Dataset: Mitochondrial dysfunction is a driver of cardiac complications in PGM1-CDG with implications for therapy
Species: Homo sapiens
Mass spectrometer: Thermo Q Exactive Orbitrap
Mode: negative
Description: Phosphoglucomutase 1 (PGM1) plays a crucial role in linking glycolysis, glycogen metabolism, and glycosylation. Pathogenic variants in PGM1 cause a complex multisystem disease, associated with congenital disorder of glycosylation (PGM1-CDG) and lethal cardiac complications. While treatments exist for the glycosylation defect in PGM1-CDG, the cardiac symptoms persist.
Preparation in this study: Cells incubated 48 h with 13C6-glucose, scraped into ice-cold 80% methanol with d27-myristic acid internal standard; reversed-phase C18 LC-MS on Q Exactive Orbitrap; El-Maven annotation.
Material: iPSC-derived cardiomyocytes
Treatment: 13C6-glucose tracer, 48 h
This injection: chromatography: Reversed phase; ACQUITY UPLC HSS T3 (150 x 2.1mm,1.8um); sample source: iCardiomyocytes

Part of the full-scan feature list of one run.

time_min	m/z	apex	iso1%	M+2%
24.33	77.674	6.5e5	-	-
24.33	439.318	5.5e5	-	-
24.33	509.324	5.1e5	-	-
24.33	481.292	4.9e5	-	-
24.34	493.328	9.4e5	-	-
24.34	210.143	8.7e5	-	-
24.34	226.608	7.4e5	-	-
24.34	225.684	6.7e5	-	-
24.34	225.157	5.6e5	-	-
24.35	284.103	5.8e5	-	-
24.35	654.506	5.3e5	-	-
24.35	726.418	5.1e5	-	-
24.35	227.138	5.0e5	-	-
24.36	228.151	9.9e6	5	-
24.36	128.108	6.9e6	-	-
24.36	119.035	4.1e6	-	-
24.36	724.412	3.7e6	-	-
24.36	324.121	1.6e6	-	-
24.36	226.055	1.5e6	-	-
24.36	128.950	1.2e6	-	-
24.36	521.324	9.3e5	42	-
24.36	541.350	8.8e5	34	-
24.36	132.943	7.2e5	-	-
24.36	211.156	6.8e5	-	-
24.36	75.034	5.9e5	-	-
24.37	116.921	4.1e6	-	-
24.37	182.155	3.8e6	-	-
24.37	436.318	6.9e5	-	-
24.37	497.323	6.5e5	-	-
24.37	567.458	4.7e5	-	-
24.38	226.139	9.1e6	-	-
24.38	226.135	2.3e6	-	-
24.38	309.151	2.3e6	-	-
24.38	524.371	6.2e5	-	-
24.38	336.148	4.9e5	-	-
24.39	240.160	9.8e6	-	-
24.39	210.144	2.3e6	-	-
24.39	429.260	5.4e5	-	-
24.40	226.137	3.3e6	-	-
24.40	467.313	2.4e6	34	-
